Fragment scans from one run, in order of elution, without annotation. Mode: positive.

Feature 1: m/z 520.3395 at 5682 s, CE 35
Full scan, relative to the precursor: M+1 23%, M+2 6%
"502.451","100" "184.054","18" "471.055","2"

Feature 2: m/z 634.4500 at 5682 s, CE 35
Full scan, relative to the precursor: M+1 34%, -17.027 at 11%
"617.387","100" "616.744","11" "573.209","9" "335.267","7" "529.239","5" "291.148","5" "491.373","4" "599.079","4" "299.088","4" "425.437","3"

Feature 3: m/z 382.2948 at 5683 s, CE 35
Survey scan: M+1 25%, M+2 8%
"364.304","100" "120.045","23" "336.388","17" "263.181","16" "245.199","12" "298.295","8" "318.270","7" "365.269","6" "161.080","4" "346.317","3" "189.242","3" "328.218","3" "335.729","2" "235.014","2" "244.115","2"

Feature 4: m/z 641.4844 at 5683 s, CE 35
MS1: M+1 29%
"427.431","100" "426.229","76" "624.347","62" "455.394","37" "625.302","25" "454.185","25" "623.007","20" "611.276","20" "606.087","17" "371.130","17" "244.780","16" "607.705","14" "381.350","13" "293.253","12" "553.470","12" "511.027","11" "531.652","11" "596.212","11" "399.028","10" "257.970","10" "597.234","10" "444.256","9" "589.106","9" "285.292","8" "390.424","8" "584.261","8" "501.541","8" "443.390","8"

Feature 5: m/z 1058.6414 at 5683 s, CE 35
"816.511","100" "1042.587","79" "814.539","73" "947.709","68" "709.608","61" "707.562","57" "988.801","51" "945.611","45" "481.475","37" "800.710","34" "463.390","30" "1032.865","29" "822.528","25" "832.597","24" "723.454","21" "594.503","21" "904.695","17" "708.793","15" "830.665","13" "716.516","13" "714.419","13" "691.480","13" "1043.579","13" "1016.833","11" "657.622","11" "1024.652","11" "962.706","11" "391.137","10"

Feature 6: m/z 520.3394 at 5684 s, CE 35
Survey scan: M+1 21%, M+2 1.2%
"502.424","100" "184.088","13" "511.332","5" "389.310","3"

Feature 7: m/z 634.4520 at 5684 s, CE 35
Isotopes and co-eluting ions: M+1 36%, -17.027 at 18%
"617.444","100" "616.822","13" "335.205","6" "291.291","4" "491.227","4" "573.396","4" "529.367","4" "598.892","3" "309.139","2"

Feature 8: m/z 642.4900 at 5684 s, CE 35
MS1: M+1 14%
"427.213","100" "511.154","91" "623.956","79" "426.186","78" "455.383","65" "624.686","53" "398.319","31" "574.836","24" "611.260","23" "440.468","21" "625.367","19" "556.954","19" "606.366","18" "498.287","14" "507.231","13" "519.513","12" "319.085","11" "352.212","10" "465.473","10" "374.264","10" "391.679","10" "327.255","9" "390.355","9" "430.107","9" "441.302","8" "474.534","8" "454.392","7" "593.553","6"

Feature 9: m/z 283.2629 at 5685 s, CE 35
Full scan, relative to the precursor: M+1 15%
"265.203","100" "247.205","27" "185.090","9" "199.088","8" "163.187","6" "225.130","5" "171.027","5" "226.998","5" "213.118","4" "135.070","4" "96.917","4" "157.045","3" "149.029","3" "241.269","3" "101.007","3" "94.899","3" "177.113","2" "182.939","2"

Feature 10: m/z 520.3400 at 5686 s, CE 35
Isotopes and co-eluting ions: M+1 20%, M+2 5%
"502.390","100" "184.001","16"

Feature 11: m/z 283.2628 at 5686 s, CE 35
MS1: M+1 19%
"265.277","100" "247.263","26" "227.124","12" "199.116","7" "213.089","6" "149.104","6" "185.135","5" "100.981","5" "225.084","5" "156.958","4" "135.147","4" "171.151","3" "121.150","3" "239.141","3" "109.126","3" "163.198","3" "137.051","2"

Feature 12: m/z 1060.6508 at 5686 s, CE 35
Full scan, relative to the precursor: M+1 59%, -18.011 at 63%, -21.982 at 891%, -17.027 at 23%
"816.637","100" "814.633","69" "947.711","46" "1042.652","44" "800.596","43" "988.912","38" "707.528","35" "594.524","34" "945.766","32" "723.475","27" "709.471","23" "822.681","22" "463.207","19" "1032.802","18" "744.726","17" "610.642","11" "932.116","10" "962.876","9" "691.616","8" "742.522","8" "728.717","8" "756.693","7" "916.944","7" "592.667","7" "1024.395","6" "834.463","6" "929.751","6" "836.617","5"

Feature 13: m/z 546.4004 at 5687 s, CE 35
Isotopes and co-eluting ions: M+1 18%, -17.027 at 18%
"529.214","100" "403.253","4" "335.004","3"

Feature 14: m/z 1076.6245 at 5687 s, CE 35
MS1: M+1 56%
"832.585","100" "723.563","61" "963.483","58" "830.553","54" "1004.834","42" "1048.741","30" "725.494","27" "479.292","27" "1058.754","26" "833.614","23" "706.523","20" "838.579","18" "831.829","16" "816.457","15" "961.774","14" "760.605","13" "739.390","12" "848.658","11" "834.621","11" "978.646","11" "977.540","11" "758.440","10" "742.475","10" "1003.759","10" "836.276","9" "705.564","9" "1057.879","8" "920.626","8"

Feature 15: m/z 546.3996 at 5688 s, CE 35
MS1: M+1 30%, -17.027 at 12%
"529.297","100" "335.144","4" "403.232","4" "291.307","2" "537.940","2"

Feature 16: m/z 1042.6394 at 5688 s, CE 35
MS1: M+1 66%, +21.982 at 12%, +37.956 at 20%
"685.475","100" "1024.665","48" "911.324","24" "929.529","22" "602.401","20" "489.379","12" "701.419","11" "554.377","10" "883.682","10" "814.599","9" "719.578","9" "1023.655","8" "978.616","7" "441.137","7" "927.550","7" "376.389","6" "465.208","6" "508.092","5" "437.327","5" "997.628","5" "665.148","5" "570.315","5" "780.503","5" "667.307","4" "683.557","4" "798.533","4" "1014.552","4" "943.422","4"

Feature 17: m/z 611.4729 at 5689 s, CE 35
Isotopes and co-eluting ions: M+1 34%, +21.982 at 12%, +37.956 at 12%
"426.207","100" "440.317","79" "454.275","56" "398.176","25" "412.290","24" "593.371","15" "384.260","7" "327.309","7" "355.258","6" "566.464","5" "341.296","4" "356.171","3" "537.393","3" "536.509","3" "550.436","2" "575.112","2" "541.579","2" "592.523","2"

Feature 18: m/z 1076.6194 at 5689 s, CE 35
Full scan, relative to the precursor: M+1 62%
"832.570","100" "963.594","72" "1004.825","65" "1058.762","62" "830.558","48" "723.656","41" "833.469","26" "816.555","24" "1048.835","22" "961.547","20" "479.309","20" "834.675","19" "610.457","17" "838.476","17" "978.675","17" "707.443","15" "831.872","14" "947.709","13" "988.732","11" "721.519","11" "933.542","11" "735.665","11" "706.533","10" "709.570","10" "1018.720","10" "725.703","9" "973.115","9" "848.381","9"

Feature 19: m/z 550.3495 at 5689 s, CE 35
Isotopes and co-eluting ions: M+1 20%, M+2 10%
"532.292","100" "339.419","70" "539.381","4" "268.132","3" "422.424","3" "271.146","3" "401.077","3" "505.440","2" "540.777","2" "533.426","2" "492.602","2"

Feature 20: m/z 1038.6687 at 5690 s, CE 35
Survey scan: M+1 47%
"1020.588","100" "685.476","38" "584.342","24" "669.522","17" "687.504","12" "683.446","11" "552.305","10" "796.532","8" "909.637","7" "580.341","7" "677.214","7" "665.230","7" "907.640","6" "814.358","6" "693.654","5" "570.426","5" "923.567","5" "697.398","4" "925.718","4" "566.177","4" "356.254","4" "336.039","4" "505.278","4" "468.916","4" "562.509","4" "441.496","4" "508.284","3" "469.775","3"

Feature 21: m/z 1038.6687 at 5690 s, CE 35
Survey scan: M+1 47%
"1022.562","100" "796.652","34" "1021.536","26" "585.094","20" "927.820","18" "685.500","17" "687.414","17" "707.585","12" "463.384","12" "686.382","12" "910.612","10" "688.524","7" "442.339","7" "909.902","7" "670.686","7" "471.293","7" "1023.828","7" "697.422","7" "791.758","6" "536.811","6" "586.327","6" "908.752","6" "581.659","6" "598.668","6" "671.681","6" "470.361","6" "552.366","5" "701.593","5"

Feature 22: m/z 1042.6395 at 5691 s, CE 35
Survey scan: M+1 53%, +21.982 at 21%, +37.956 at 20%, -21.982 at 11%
"685.526","100" "1024.496","74" "911.443","29" "701.313","19" "929.734","18" "928.701","16" "883.586","16" "602.253","15" "719.621","15" "798.418","13" "554.446","12" "893.506","11" "489.403","10" "814.359","10" "667.482","9" "882.916","9" "441.232","9" "683.151","8" "1023.494","8" "927.518","8" "536.226","7" "1014.796","7" "395.316","7" "471.308","6" "583.958","5" "509.241","5" "847.653","4" "687.378","4"

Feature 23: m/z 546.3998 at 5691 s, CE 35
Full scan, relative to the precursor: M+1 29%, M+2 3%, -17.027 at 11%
"529.234","100" "403.254","5"

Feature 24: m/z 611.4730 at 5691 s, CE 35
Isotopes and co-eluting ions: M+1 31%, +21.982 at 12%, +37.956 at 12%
"426.302","100" "440.213","84" "454.337","73" "412.231","44" "398.242","27" "593.514","18" "507.389","6" "592.621","5" "384.363","4" "519.575","4" "355.198","4" "327.355","3" "552.537","3" "281.130","3" "452.248","3" "524.849","2" "356.033","2" "440.849","2"

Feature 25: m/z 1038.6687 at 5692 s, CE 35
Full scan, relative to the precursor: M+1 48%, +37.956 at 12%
"1020.648","100" "584.462","24" "685.572","24" "552.188","13" "665.249","13" "687.377","13" "796.523","11" "669.369","11" "1002.917","11" "683.573","9" "562.244","7" "1002.157","7" "469.452","7" "661.281","6" "441.261","6" "679.489","6" "570.311","5" "681.813","5" "879.291","5" "701.502","5" "907.501","5" "580.262","5" "889.505","4" "824.565","4" "572.294","3" "566.300","3" "776.250","3" "328.156","3"

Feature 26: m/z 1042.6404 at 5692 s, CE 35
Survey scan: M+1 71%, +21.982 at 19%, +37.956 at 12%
"685.525","100" "1024.455","50" "929.412","15" "554.597","12" "719.388","10" "584.427","9" "1006.048","8" "883.331","7" "701.292","7" "526.353","6" "489.164","6" "509.479","6" "683.224","6" "508.099","6" "982.650","5" "800.641","5" "814.612","5" "861.112","5" "665.148","4" "945.076","4" "667.555","4" "931.700","4" "708.602","4" "812.547","4" "961.340","3" "572.635","3" "927.746","3" "340.053","3"

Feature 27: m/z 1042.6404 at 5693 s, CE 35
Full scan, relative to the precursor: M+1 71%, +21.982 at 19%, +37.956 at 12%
"1025.690","100" "686.516","79" "685.472","73" "912.570","29" "884.373","22" "1024.550","20" "815.498","19" "866.650","14" "490.250","14" "667.525","13" "930.717","13" "602.330","12" "1007.629","12" "929.886","11" "814.137","10" "441.419","10" "668.394","9" "911.457","9" "702.440","8" "442.317","8" "719.526","8" "698.604","7" "927.513","7" "894.632","7" "684.518","7" "570.405","6" "683.456","6" "1015.140","6"

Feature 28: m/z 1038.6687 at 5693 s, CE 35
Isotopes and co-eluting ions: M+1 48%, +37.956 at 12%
"1022.654","100" "927.653","40" "1021.815","36" "796.495","31" "707.485","29" "585.264","27" "1011.530","25" "689.702","17" "463.404","13" "451.248","12" "687.605","11" "968.732","10" "881.744","10" "1023.498","9" "670.595","9" "594.576","9" "913.819","8" "686.589","8" "1020.676","7" "928.451","7" "685.421","7" "443.990","6" "653.378","6" "778.777","6" "994.822","6" "557.343","5" "580.263","5" "725.360","5"

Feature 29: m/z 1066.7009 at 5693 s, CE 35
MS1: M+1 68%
"1048.705","100" "685.470","77" "822.288","41" "953.564","28" "906.637","27" "1002.821","21" "935.820","20" "838.626","18" "495.116","16" "1030.495","14" "848.126","13" "709.564","11" "699.596","10" "952.159","9" "710.443","8" "1000.608","8" "580.413","7" "749.496","6" "707.394","6" "589.322","6" "499.274","5" "423.460","5" "395.315","5" "708.642","5" "463.997","5" "649.507","5" "932.634","5" "820.403","4"

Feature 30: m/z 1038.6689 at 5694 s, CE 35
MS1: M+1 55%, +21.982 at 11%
"1020.597","100" "685.496","42" "669.438","26" "584.318","20" "1002.645","15" "687.462","13" "554.549","12" "469.367","11" "582.552","10" "683.550","9" "661.511","8" "907.324","8" "814.315","8" "572.342","7" "889.317","7" "441.388","7" "796.527","6" "552.434","6" "580.190","6" "682.736","5" "758.021","5" "701.509","5" "518.133","4" "695.477","4" "665.274","4" "397.145","4" "598.462","4" "566.199","4"

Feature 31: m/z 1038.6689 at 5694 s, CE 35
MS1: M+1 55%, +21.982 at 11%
"1021.483","100" "584.509","29" "686.394","27" "585.485","17" "908.526","15" "670.436","15" "779.385","12" "910.756","12" "685.290","11" "890.332","10" "687.408","10" "665.424","9" "438.213","9" "698.337","8" "688.279","8" "520.439","7" "733.885","7" "732.304","6" "797.564","6" "815.600","6" "695.668","6" "469.324","6" "680.199","5" "810.539","5" "677.440","5" "563.269","5" "710.820","5" "906.561","4"

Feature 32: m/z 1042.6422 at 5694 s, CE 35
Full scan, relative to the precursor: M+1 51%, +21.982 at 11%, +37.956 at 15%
"685.388","100" "686.460","61" "1025.581","45" "1024.495","37" "911.471","24" "912.551","21" "602.208","16" "930.553","15" "929.715","15" "441.229","14" "884.552","13" "667.581","12" "702.392","12" "701.282","11" "490.345","9" "603.372","9" "668.438","8" "927.512","8" "572.375","7" "815.534","7" "715.388","7" "554.287","7" "489.313","6" "799.505","6" "814.470","6" "455.225","6" "358.189","6" "471.231","6"

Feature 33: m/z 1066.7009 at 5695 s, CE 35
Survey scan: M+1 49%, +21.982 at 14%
"1048.635","100" "685.507","68" "822.702","25" "935.456","20" "608.469","19" "1030.589","18" "707.358","16" "821.531","14" "953.557","14" "1038.630","14" "917.552","13" "838.582","10" "463.196","9" "495.245","9" "994.764","8" "689.395","8" "1002.957","7" "554.541","6" "700.434","6" "951.460","6" "750.164","6" "723.430","6" "708.734","5" "441.285","5" "907.657","5" "993.841","5" "899.055","5" "968.950","4"

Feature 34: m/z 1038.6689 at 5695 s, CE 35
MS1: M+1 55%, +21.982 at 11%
"1022.486","100" "927.706","24" "707.586","22" "585.298","14" "778.675","12" "686.436","11" "909.419","9" "796.373","9" "470.449","8" "666.346","8" "881.562","8" "911.927","7" "671.687","7" "685.578","7" "524.303","7" "689.501","6" "687.542","6" "994.667","6" "1004.883","6" "814.619","6" "907.932","6" "812.615","5" "422.908","5" "581.564","5" "986.861","5" "725.618","5" "684.631","5" "724.786","5"

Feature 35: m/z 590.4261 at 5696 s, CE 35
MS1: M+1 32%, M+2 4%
"573.294","100" "291.231","4" "447.227","4" "485.250","2"

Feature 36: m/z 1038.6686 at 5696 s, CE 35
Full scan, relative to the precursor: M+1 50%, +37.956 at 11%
"1021.692","100" "686.350","62" "584.331","61" "1020.738","58" "908.672","45" "666.260","33" "687.791","33" "670.466","30" "553.673","27" "585.419","25" "580.501","25" "552.184","25" "679.347","24" "623.837","23" "779.451","22" "685.617","22" "795.256","22" "637.558","21" "797.659","21" "552.961","18" "696.763","18" "441.141","17" "451.113","16" "778.213","16" "525.138","15" "839.706","15" "1003.206","15" "793.735","15"

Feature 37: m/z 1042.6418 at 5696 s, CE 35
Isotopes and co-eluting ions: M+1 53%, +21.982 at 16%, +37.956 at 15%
"1025.601","100" "685.419","95" "686.440","94" "1024.804","42" "930.555","33" "912.683","31" "911.572","26" "602.277","17" "884.450","16" "815.519","14" "554.380","13" "667.457","12" "929.611","12" "883.511","12" "668.446","11" "441.229","10" "1015.704","9" "814.500","9" "716.628","9" "702.437","8" "701.347","8" "894.350","8" "683.355","8" "684.295","8" "508.342","8" "603.337","8" "472.226","7" "584.253","6"

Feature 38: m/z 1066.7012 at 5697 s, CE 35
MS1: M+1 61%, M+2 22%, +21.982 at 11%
"1048.716","100" "685.443","78" "935.700","28" "608.414","22" "953.745","19" "822.615","15" "838.665","13" "821.583","12" "1030.902","11" "495.201","11" "707.429","11" "441.377","9" "708.567","8" "554.372","8" "1048.026","8" "590.282","7" "725.355","7" "820.514","7" "667.354","6" "952.882","6" "689.318","5" "1030.242","5" "1038.771","5" "836.557","5" "536.333","5" "917.414","5" "709.735","4" "907.177","4"

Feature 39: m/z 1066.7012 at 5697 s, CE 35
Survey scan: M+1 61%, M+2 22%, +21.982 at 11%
"1049.697","100" "685.396","73" "686.510","69" "1048.836","39" "1031.586","28" "823.550","26" "839.747","20" "636.389","18" "608.301","15" "936.698","15" "495.155","13" "995.759","12" "562.957","12" "900.354","10" "841.510","9" "526.449","8" "954.525","8" "1030.651","8" "609.359","8" "725.034","7" "821.684","7" "918.460","7" "455.363","7" "595.357","7" "1038.450","6" "424.347","6" "908.444","6" "496.208","6"

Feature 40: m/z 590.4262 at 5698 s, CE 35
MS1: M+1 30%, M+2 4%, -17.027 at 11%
"573.363","100" "485.246","3" "334.919","3" "447.427","3"

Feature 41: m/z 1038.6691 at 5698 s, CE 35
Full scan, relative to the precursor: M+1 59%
"1021.698","100" "686.408","36" "1020.460","22" "687.643","19" "467.386","17" "685.473","17" "556.591","16" "584.303","14" "536.259","12" "797.792","11" "552.068","10" "647.245","10" "555.462","9" "994.450","9" "701.219","9" "926.654","9" "548.227","8" "704.489","8" "670.670","8" "585.545","8" "989.536","7" "497.423","7" "688.753","7" "695.765","7" "455.443","6" "666.526","6" "815.604","6" "683.503","6"

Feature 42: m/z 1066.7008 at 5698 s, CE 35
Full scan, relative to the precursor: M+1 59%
"1049.677","100" "685.399","83" "686.466","55" "1048.555","33" "936.545","30" "1031.626","23" "707.409","17" "495.126","17" "935.506","17" "441.231","16" "609.436","15" "608.401","13" "822.603","13" "708.371","12" "839.738","11" "953.762","10" "626.446","10" "823.639","10" "952.089","10" "821.561","10" "835.928","9" "1030.702","8" "477.088","8" "709.390","7" "442.193","7" "706.673","7" "907.441","6" "394.849","6"

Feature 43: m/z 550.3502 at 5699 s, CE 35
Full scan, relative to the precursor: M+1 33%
"532.257","100" "339.345","58" "378.180","9" "492.490","3" "263.298","3" "526.927","3" "509.115","3" "505.674","3" "245.214","2" "511.237","2"

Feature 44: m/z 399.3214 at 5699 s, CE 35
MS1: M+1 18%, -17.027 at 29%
"382.275","100" "381.303","71" "130.070","45" "129.107","29" "147.098","7" "353.123","3" "354.356","3" "158.081","2" "253.231","2"

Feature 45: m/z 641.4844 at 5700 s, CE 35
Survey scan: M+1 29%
"426.286","100" "454.305","47" "398.031","11" "443.209","7" "335.220","6" "623.547","5" "409.451","4" "624.405","3" "622.629","3" "440.301","3" "425.681","3" "497.896","2" "605.618","2"

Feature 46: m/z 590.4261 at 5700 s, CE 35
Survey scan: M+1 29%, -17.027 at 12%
"573.253","100" "291.155","6" "335.125","5" "529.034","3" "264.800","3" "571.984","3" "541.572","2"

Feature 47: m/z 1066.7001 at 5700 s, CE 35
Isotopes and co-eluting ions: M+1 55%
"1049.666","100" "685.585","74" "686.489","41" "690.565","33" "936.528","30" "839.693","20" "609.509","19" "1031.659","18" "952.766","17" "668.333","15" "382.233","13" "555.289","13" "1003.760","12" "1022.655","11" "889.343","10" "704.414","10" "495.345","9" "1012.996","9" "364.163","9" "478.338","9" "951.759","9" "954.672","8" "395.221","7" "667.326","7" "627.381","7" "689.343","7" "822.443","6" "608.204","6"

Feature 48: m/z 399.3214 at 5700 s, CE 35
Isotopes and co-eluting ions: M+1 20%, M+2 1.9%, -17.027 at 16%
"381.376","100" "382.226","96" "129.985","40" "129.051","21" "146.925","18" "253.186","5" "251.303","4" "353.388","3" "355.439","3" "228.201","2"

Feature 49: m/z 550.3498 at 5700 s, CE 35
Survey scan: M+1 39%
"532.447","100" "339.385","62" "531.785","15" "536.946","4" "211.927","4" "465.349","3" "425.290","3" "541.520","3" "414.849","3" "374.432","3" "513.455","3" "408.451","2" "412.418","2" "447.676","2"

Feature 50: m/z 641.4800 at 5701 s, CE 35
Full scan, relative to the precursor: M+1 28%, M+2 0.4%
"426.226","100" "454.297","86" "440.325","11" "622.619","9" "623.517","8" "457.340","5" "398.409","4" "412.034","3" "389.424","3" "632.088","3" "605.527","3" "230.979","2" "535.266","2" "442.139","2" "471.396","2" "327.402","2" "624.805","2"

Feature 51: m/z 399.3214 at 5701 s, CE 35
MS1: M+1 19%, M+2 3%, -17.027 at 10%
"381.350","100" "382.246","99" "130.029","47" "128.943","19" "146.960","12" "270.297","6" "235.111","3" "328.319","3"

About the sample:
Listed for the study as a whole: food metagenome, blank sample
Instrument: LTQ-FT (Thermo Fisher Scientific)
Sample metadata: food: Natto; organism: food metagenome
Title: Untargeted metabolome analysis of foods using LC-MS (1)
